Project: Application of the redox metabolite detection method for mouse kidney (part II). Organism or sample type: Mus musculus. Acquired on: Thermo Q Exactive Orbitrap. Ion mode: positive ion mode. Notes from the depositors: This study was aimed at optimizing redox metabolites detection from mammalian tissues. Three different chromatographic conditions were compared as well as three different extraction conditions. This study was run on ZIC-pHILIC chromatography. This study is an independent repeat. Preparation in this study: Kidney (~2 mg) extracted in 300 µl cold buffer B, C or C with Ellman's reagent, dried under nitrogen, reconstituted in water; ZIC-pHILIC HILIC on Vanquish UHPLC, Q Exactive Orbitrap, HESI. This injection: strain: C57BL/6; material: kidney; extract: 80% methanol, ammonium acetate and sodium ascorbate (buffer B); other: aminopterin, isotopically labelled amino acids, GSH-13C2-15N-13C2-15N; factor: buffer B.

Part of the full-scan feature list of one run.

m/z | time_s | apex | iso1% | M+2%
130.123 | 473 | 3.9e4 | - | -
162.097 | 474 | 3.1e5 | - | -
162.126 | 474 | 3.0e5 | - | -
173.092 | 474 | 1.7e5 | - | -
244.129 | 474 | 1.6e5 | - | -
102.091 | 474 | 1.4e5 | - | -
276.048 | 474 | 9.7e4 | - | -
115.075 | 474 | 8.8e4 | - | -
288.144 | 474 | 8.6e4 | - | -
380.241 | 474 | 8.6e4 | - | -
287.221 | 474 | 8.1e4 | - | -
74.098 | 474 | 7.7e4 | - | -
505.033 | 474 | 7.6e4 | - | -
262.111 | 474 | 7.4e4 | - | -
178.986 | 474 | 7.4e4 | - | -
211.169 | 474 | 7.3e4 | - | -
292.165 | 474 | 7.2e4 | - | -
161.831 | 474 | 6.2e4 | - | -
398.983 | 474 | 6.0e4 | - | -
101.107 | 474 | 4.5e4 | - | -
214.091 | 476 | 2.0e5 | - | -
225.048 | 476 | 1.7e5 | - | -
147.022 | 476 | 1.4e5 | - | -
242.113 | 476 | 9.7e4 | - | -
226.097 | 476 | 9.4e4 | - | -
201.123 | 476 | 7.9e4 | - | -
243.108 | 476 | 7.7e4 | - | -
161.888 | 476 | 7.6e4 | - | -
130.050 | 476 | 6.4e4 | - | -
229.199 | 476 | 6.3e4 | - | -
162.395 | 476 | 6.2e4 | - | -
129.091 | 476 | 5.9e4 | - | -
285.200 | 476 | 5.7e4 | - | -
338.342 | 476 | 5.5e4 | - | -
117.066 | 476 | 5.0e4 | - | -
134.092 | 476 | 4.5e4 | - | -
418.156 | 477 | 1.3e5 | - | -
649.048 | 477 | 1.1e5 | - | -
162.338 | 477 | 7.7e4 | - | -
371.101 | 477 | 7.6e4 | - | -
655.065 | 477 | 6.8e4 | - | -
103.039 | 477 | 6.5e4 | - | -
265.179 | 477 | 6.5e4 | - | -
633.070 | 477 | 6.1e4 | - | -
160.139 | 479 | 2.0e5 | - | -
178.131 | 479 | 1.3e5 | - | -
160.120 | 479 | 1.2e5 | - | -
306.135 | 479 | 1.1e5 | - | -
340.268 | 479 | 7.3e4 | - | -
177.055 | 479 | 6.5e4 | - | -
376.197 | 479 | 6.3e4 | - | -
538.989 | 479 | 5.8e4 | - | -
332.999 | 479 | 5.4e4 | - | -
314.147 | 479 | 4.2e4 | - | -
91.769 | 479 | 4.1e4 | - | -
162.059 | 480 | 3.6e5 | - | -
317.033 | 480 | 3.4e5 | 22 | -
194.085 | 480 | 2.8e5 | - | -
810.133 | 480 | 2.1e5 | 41 | -
332.170 | 480 | 1.8e5 | - | -
259.129 | 480 | 1.7e5 | - | -
200.103 | 480 | 1.4e5 | - | -
572.488 | 480 | 1.4e5 | - | -
314.171 | 480 | 1.1e5 | - | -
111.017 | 480 | 1.0e5 | - | -
347.013 | 480 | 1.0e5 | - | -
464.144 | 480 | 6.5e4 | - | -
685.202 | 480 | 6.1e4 | - | -
380.970 | 480 | 5.8e4 | - | -
70.065 | 480 | 4.8e4 | - | -
166.053 | 482 | 4.4e5 | - | -
284.982 | 482 | 3.6e5 | - | -
197.090 | 482 | 3.6e5 | - | -
407.111 | 482 | 3.6e5 | 25 | -
497.047 | 482 | 3.0e5 | - | -
491.030 | 482 | 2.6e5 | - | -
475.052 | 482 | 2.4e5 | - | -
246.145 | 482 | 2.3e5 | - | -
136.062 | 482 | 1.8e5 | - | -
443.001 | 482 | 1.4e5 | - | -
314.207 | 482 | 1.3e5 | - | -
213.063 | 482 | 1.2e5 | - | -
447.050 | 482 | 1.1e5 | - | -
596.216 | 482 | 1.1e5 | - | -
193.002 | 482 | 9.1e4 | - | -
362.137 | 482 | 8.5e4 | - | -
216.018 | 482 | 7.8e4 | - | -
332.005 | 482 | 7.3e4 | - | -
359.001 | 482 | 7.1e4 | - | -
314.981 | 482 | 6.8e4 | - | -
244.118 | 482 | 6.0e4 | - | -
257.048 | 482 | 4.9e4 | - | -
121.065 | 482 | 3.9e4 | - | -
162.169 | 483 | 4.3e5 | - | -
144.102 | 483 | 4.2e5 | - | -
298.094 | 483 | 4.0e5 | - | -
172.067 | 483 | 3.8e5 | - | -
263.000 | 483 | 3.5e5 | - | -
289.139 | 483 | 1.7e5 | - | -
277.089 | 483 | 1.3e5 | - | -
